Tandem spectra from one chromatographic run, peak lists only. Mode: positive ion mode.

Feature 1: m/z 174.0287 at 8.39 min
116.9664 (13), 117.9663 (6), 130.9821 (8), 131.9536 (5), 131.9817 (9), 132.0810 (8), 145.9973 (8), 159.0135 (16), 159.9850 (9), 160.0136 (100)

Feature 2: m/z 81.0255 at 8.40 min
63.0067 (37), 64.0145 (9), 64.9859 (4), 65.9937 (100)

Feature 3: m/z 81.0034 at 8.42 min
63.0067 (37), 64.0145 (8), 64.9859 (4), 65.9937 (100)

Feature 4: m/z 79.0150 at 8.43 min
61.0109 (34), 62.0187 (9), 62.9901 (4), 63.9979 (100)

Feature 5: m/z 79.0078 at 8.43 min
61.0109 (33), 62.0187 (8), 62.9901 (4), 63.9979 (100)

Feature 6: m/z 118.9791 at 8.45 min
56.9425 (4), 72.9373 (4), 79.0544 (3), 90.9479 (8), 91.0545 (100), 102.9480 (2), 104.9636 (11), 108.9585 (2), 117.0699 (4)

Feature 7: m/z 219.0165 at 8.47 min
61.0109 (2), 116.9664 (3), 130.9821 (8), 141.0009 (2), 144.9977 (29), 159.0134 (100), 173.0290 (4), 176.9699 (2), 205.0011 (2), 219.0169 (10)

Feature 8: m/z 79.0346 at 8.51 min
61.0109 (34), 62.0187 (8), 62.9901 (4), 63.9979 (100)

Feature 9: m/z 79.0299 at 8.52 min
61.0109 (34), 62.0187 (8), 62.9901 (4), 63.9979 (100)

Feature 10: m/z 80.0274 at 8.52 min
53.0389 (2), 62.0103 (9), 62.0142 (23), 63.0181 (2), 63.0220 (5), 63.9979 (36), 64.9974 (24), 65.0012 (31), 80.0247 (100)

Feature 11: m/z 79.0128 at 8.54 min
61.0109 (34), 62.0187 (8), 62.9901 (4), 63.9979 (100)

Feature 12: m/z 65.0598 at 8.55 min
62.1982 (100)

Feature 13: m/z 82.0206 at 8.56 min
62.0142 (1), 64.0100 (20), 64.9860 (1), 65.0179 (5), 65.9938 (33), 66.9971 (27), 80.0577 (2), 82.0206 (100)

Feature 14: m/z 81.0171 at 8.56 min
63.0067 (21), 64.0145 (5), 64.9859 (2), 65.9937 (60), 81.0172 (100)

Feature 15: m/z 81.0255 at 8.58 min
63.0067 (36), 64.0145 (9), 64.9859 (4), 65.9937 (100)

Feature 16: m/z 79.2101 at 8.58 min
61.0109 (34), 62.0187 (8), 62.9901 (3), 63.9979 (100)

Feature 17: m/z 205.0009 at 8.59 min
61.0109 (13), 116.9665 (6), 130.9821 (41), 144.9978 (62), 159.0135 (6), 162.9542 (4), 176.9698 (13), 187.0871 (2), 190.9855 (100), 205.0012 (17)

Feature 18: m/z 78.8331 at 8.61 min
61.0109 (34), 62.0187 (8), 62.9901 (3), 63.9979 (100)

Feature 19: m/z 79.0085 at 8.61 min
61.0109 (34), 62.0187 (9), 62.9901 (4), 63.9979 (100)

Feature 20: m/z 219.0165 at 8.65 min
61.0109 (2), 116.9664 (3), 130.9820 (8), 141.0008 (2), 144.9977 (29), 159.0134 (100), 173.0290 (5), 176.9698 (2), 205.0011 (3), 219.0168 (12)

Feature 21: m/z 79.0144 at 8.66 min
61.0108 (34), 62.0187 (9), 62.9901 (4), 63.9979 (100)

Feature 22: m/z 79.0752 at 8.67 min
61.0109 (34), 62.0187 (9), 62.9901 (4), 63.9979 (100)

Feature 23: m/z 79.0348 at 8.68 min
61.0109 (33), 62.0187 (8), 62.9901 (3), 63.9979 (100)

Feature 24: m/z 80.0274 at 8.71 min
53.0388 (2), 62.0103 (9), 62.0142 (22), 62.9901 (1), 63.0181 (2), 63.0220 (5), 63.9979 (36), 64.9974 (24), 65.0012 (30), 80.0247 (100)

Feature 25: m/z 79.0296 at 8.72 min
61.0108 (34), 62.0187 (8), 62.9901 (3), 63.9979 (100)

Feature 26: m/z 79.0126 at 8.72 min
61.0108 (34), 62.0187 (8), 62.9901 (4), 63.9979 (100)

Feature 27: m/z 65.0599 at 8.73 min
58.2032 (100), 60.2742 (88), 61.0369 (97)

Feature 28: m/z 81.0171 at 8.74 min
63.0066 (22), 64.0145 (5), 64.9859 (2), 65.9937 (61), 81.0171 (100)

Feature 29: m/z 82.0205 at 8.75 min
62.0143 (1), 64.0100 (20), 64.9859 (1), 65.0179 (5), 65.9938 (32), 66.9971 (27), 80.0578 (2), 82.0206 (100)

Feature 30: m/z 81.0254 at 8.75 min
63.0067 (36), 64.0145 (8), 64.9859 (3), 65.9937 (100)

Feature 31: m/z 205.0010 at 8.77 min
56.0498 (4), 61.0109 (15), 116.9665 (6), 130.9821 (42), 144.9978 (63), 159.0135 (7), 162.9542 (4), 176.9699 (13), 190.9855 (100), 205.0014 (20)

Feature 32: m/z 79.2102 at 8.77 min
61.0109 (34), 62.0187 (8), 62.9901 (3), 63.9979 (100)

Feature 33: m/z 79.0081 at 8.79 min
61.0108 (34), 62.0187 (8), 62.9901 (4), 63.9979 (100)

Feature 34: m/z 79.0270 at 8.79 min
61.0109 (34), 62.0187 (9), 62.9901 (4), 63.9979 (100)

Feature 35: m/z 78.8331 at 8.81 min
61.0109 (34), 62.0187 (8), 62.9901 (4), 63.9979 (100)

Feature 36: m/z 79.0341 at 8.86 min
61.0109 (34), 62.0187 (9), 62.9901 (3), 63.9979 (100)

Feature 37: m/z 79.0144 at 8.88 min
61.0108 (34), 62.0187 (8), 62.9901 (4), 63.9979 (100)

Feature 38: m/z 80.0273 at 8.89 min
53.0388 (2), 62.0103 (8), 62.0142 (22), 62.9901 (1), 63.0181 (2), 63.0220 (5), 63.9979 (37), 64.9974 (25), 65.0012 (30), 80.0247 (100)

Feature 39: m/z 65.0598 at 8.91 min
54.0832 (100), 54.1168 (92), 60.4506 (95), 61.3639 (92)

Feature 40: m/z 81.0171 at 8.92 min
63.0066 (22), 64.0145 (5), 64.9859 (2), 65.9937 (60), 81.0171 (100)

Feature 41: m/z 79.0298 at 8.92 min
61.0108 (34), 62.0187 (8), 62.9901 (4), 63.9979 (100)

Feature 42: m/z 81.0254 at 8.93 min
63.0066 (35), 64.0144 (9), 64.9859 (4), 65.9937 (100)

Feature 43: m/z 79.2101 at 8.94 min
61.0108 (34), 62.0187 (9), 62.9901 (3), 63.9979 (100)

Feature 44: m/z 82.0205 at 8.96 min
64.0100 (21), 64.9859 (1), 65.0178 (4), 65.9937 (32), 66.9971 (25), 80.0577 (2), 82.0205 (100)

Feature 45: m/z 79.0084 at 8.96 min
61.0108 (34), 62.0186 (8), 62.9901 (4), 63.9979 (100)

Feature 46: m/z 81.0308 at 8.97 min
63.0066 (36), 64.0145 (9), 64.9859 (4), 65.9937 (100)

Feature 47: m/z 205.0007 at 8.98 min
61.0109 (15), 116.9663 (7), 130.9820 (39), 144.9977 (63), 159.0134 (10), 162.9538 (5), 176.9698 (13), 187.0866 (8), 190.9854 (100), 205.0011 (20)

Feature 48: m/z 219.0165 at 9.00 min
61.0109 (3), 116.9664 (3), 130.9820 (8), 144.9977 (28), 159.0134 (100), 173.0291 (5), 176.9697 (2), 205.0011 (3), 219.0168 (11)

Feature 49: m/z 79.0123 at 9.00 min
61.0109 (34), 62.0187 (8), 62.9901 (4), 63.9979 (100)

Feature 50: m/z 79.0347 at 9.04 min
61.0109 (34), 62.0187 (8), 62.9901 (3), 63.9979 (100)

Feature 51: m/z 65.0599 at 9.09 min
50.6815 (100), 54.1094 (100), 55.0628 (94), 58.2808 (96)

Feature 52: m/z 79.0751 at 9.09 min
61.0109 (34), 62.0187 (8), 62.9901 (4), 63.9979 (100)

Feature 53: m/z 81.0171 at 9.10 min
63.0066 (21), 64.0145 (5), 64.9859 (2), 65.9937 (60), 81.0171 (100)

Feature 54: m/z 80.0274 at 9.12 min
53.0389 (2), 62.0103 (8), 62.0142 (22), 62.9901 (1), 63.0181 (2), 63.0220 (5), 63.9979 (36), 64.9974 (24), 65.0012 (29), 80.0247 (100)

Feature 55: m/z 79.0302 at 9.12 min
61.0109 (35), 62.0187 (8), 62.9901 (4), 63.9979 (100)

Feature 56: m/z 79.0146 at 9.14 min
61.0109 (34), 62.0187 (8), 62.9901 (4), 63.9979 (100)

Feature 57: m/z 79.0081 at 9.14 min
61.0109 (34), 62.0187 (9), 62.9901 (3), 63.9979 (100)

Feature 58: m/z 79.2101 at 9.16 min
61.0109 (33), 62.0187 (8), 62.9901 (4), 63.9979 (100)

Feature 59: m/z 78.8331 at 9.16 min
61.0108 (34), 62.0187 (9), 62.9901 (4), 63.9979 (100)

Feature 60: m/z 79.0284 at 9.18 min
61.0109 (34), 62.0187 (8), 62.9901 (3), 63.9979 (100)

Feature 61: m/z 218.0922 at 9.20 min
114.1280 (3), 115.9702 (1), 129.9861 (2), 144.0016 (6), 155.0706 (1), 156.0740 (3), 158.0171 (21), 172.0328 (1), 174.0844 (1), 218.0926 (100)

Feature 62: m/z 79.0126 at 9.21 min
61.0108 (34), 62.0187 (8), 62.9901 (3), 63.9979 (100)

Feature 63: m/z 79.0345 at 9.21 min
61.0109 (33), 62.0187 (8), 62.9901 (4), 63.9979 (100)

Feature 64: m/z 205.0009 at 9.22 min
61.0109 (15), 116.9665 (8), 130.9821 (39), 144.9978 (60), 159.0135 (8), 162.9540 (4), 176.9698 (13), 187.0867 (2), 190.9855 (100), 205.0013 (18)

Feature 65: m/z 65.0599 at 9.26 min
63.9980 (4), 64.9860 (100), 64.9974 (41), 65.0013 (53), 65.0388 (17)

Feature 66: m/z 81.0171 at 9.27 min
63.0067 (22), 64.0145 (5), 64.9859 (2), 65.9937 (60), 81.0172 (100)

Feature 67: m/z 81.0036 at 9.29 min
63.0066 (36), 64.0145 (9), 64.9859 (4), 65.9937 (100)

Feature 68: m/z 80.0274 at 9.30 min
53.0388 (2), 62.0103 (8), 62.0142 (22), 63.0181 (2), 63.0220 (5), 63.9979 (36), 64.9974 (24), 65.0012 (29), 80.0247 (100)

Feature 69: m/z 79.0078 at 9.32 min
61.0108 (34), 62.0187 (8), 62.9901 (4), 63.9979 (100)

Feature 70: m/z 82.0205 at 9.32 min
62.0143 (1), 64.0100 (21), 64.9858 (1), 65.0179 (4), 65.9938 (34), 66.9971 (27), 80.0577 (1), 82.0206 (100)

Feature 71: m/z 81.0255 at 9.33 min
63.0067 (36), 64.0145 (8), 64.9859 (4), 65.9937 (100)

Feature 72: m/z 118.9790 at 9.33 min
56.9425 (4), 72.9373 (5), 79.0544 (3), 90.9479 (8), 91.0544 (100), 102.9479 (3), 104.9635 (13), 108.9586 (3), 117.0700 (4)

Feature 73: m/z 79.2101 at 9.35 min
61.0108 (34), 62.0187 (8), 62.9901 (4), 63.9979 (100)

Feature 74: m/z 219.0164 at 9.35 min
61.0109 (2), 116.9663 (2), 130.9821 (7), 141.0009 (2), 144.9977 (28), 159.0134 (100), 173.0291 (6), 176.9697 (2), 205.0011 (3), 219.0168 (11)

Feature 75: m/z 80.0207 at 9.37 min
53.0389 (4), 62.0103 (23), 62.0142 (59), 62.9901 (3), 63.0181 (5), 63.0220 (13), 63.9979 (96), 64.9974 (64), 65.0012 (81), 80.0216 (100)

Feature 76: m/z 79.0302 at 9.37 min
61.0109 (35), 62.0187 (9), 62.9901 (4), 63.9979 (100)

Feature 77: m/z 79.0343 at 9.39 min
61.0109 (34), 62.0187 (8), 62.9901 (3), 63.9979 (100)

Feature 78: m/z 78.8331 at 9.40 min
61.0108 (34), 62.0187 (8), 62.9901 (4), 63.9979 (100)

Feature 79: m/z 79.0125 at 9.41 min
61.0109 (33), 62.0187 (9), 62.9901 (4), 63.9979 (100)

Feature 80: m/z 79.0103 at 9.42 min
61.0109 (34), 62.0187 (8), 62.9901 (4), 63.9979 (100)

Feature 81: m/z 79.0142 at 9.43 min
61.0108 (35), 62.0187 (8), 62.9901 (4), 63.9979 (100)

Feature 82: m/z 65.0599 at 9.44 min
63.9895 (4), 64.9859 (100), 64.9973 (38), 65.0013 (51), 65.0388 (18), 65.1254 (3)

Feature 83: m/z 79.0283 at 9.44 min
61.0109 (34), 62.0187 (9), 62.9901 (3), 63.9979 (100)

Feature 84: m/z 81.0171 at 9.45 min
63.0067 (22), 64.0145 (5), 64.9859 (2), 65.9937 (60), 81.0172 (100)

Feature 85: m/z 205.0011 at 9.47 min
61.0109 (14), 116.9663 (6), 130.9820 (37), 144.9977 (62), 159.0134 (8), 176.9698 (11), 178.0687 (15), 187.0870 (4), 190.9854 (100), 205.0014 (18)

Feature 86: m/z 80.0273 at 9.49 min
53.0389 (2), 62.0103 (8), 62.0142 (22), 63.0181 (2), 63.0220 (5), 63.9979 (36), 64.9974 (24), 65.0012 (30), 80.0247 (100)

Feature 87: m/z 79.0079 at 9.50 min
61.0109 (33), 62.0187 (9), 62.9901 (4), 63.9979 (100)

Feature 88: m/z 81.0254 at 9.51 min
63.0067 (37), 64.0145 (8), 64.9859 (4), 65.9937 (100)

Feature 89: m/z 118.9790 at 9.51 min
56.9426 (4), 72.9373 (4), 79.0544 (3), 90.9479 (8), 91.0544 (100), 102.9480 (3), 104.9636 (12), 117.0701 (4)

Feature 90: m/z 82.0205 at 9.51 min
62.0142 (1), 64.0100 (21), 64.9859 (1), 65.0179 (5), 65.9938 (33), 66.9971 (26), 80.0578 (1), 82.0206 (100)

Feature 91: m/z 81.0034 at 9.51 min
63.0066 (36), 64.0145 (8), 64.9859 (4), 65.9937 (100)

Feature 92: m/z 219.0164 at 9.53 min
61.0109 (2), 116.9664 (3), 130.9821 (8), 144.9977 (29), 159.0134 (100), 173.0291 (6), 176.9697 (2), 205.0012 (2), 219.0168 (12)

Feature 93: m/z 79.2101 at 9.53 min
61.0109 (34), 62.0187 (8), 62.9901 (4), 63.9979 (100)

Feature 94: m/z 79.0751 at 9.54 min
61.0109 (33), 62.0187 (8), 62.9901 (4), 63.9979 (100)

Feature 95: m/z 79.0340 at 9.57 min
61.0109 (33), 62.0187 (8), 62.9901 (4), 63.9979 (100)

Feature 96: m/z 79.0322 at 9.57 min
61.0109 (34), 62.0187 (8), 62.9901 (3), 63.9979 (100)

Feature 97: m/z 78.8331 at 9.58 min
61.0108 (34), 62.0187 (9), 62.9901 (4), 63.9979 (100)

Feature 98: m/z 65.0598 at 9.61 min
51.7692 (100), 59.0883 (84), 62.1698 (95)

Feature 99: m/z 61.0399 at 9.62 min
61.0109 (100), 61.0399 (11), 61.0479 (1), 61.0650 (10), 61.0844 (3)

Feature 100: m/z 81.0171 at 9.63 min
63.0067 (22), 64.0145 (5), 64.9859 (2), 65.9937 (61), 81.0172 (100)

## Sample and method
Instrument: Q Exactive HF
Study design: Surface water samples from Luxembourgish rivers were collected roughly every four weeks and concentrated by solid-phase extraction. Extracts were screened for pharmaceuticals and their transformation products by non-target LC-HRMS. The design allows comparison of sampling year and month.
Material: river surface water
Extract: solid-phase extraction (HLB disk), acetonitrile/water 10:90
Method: LC-HRMS Q Exactive HF, positive mode
Setting: river, Luxembourg monitoring
Data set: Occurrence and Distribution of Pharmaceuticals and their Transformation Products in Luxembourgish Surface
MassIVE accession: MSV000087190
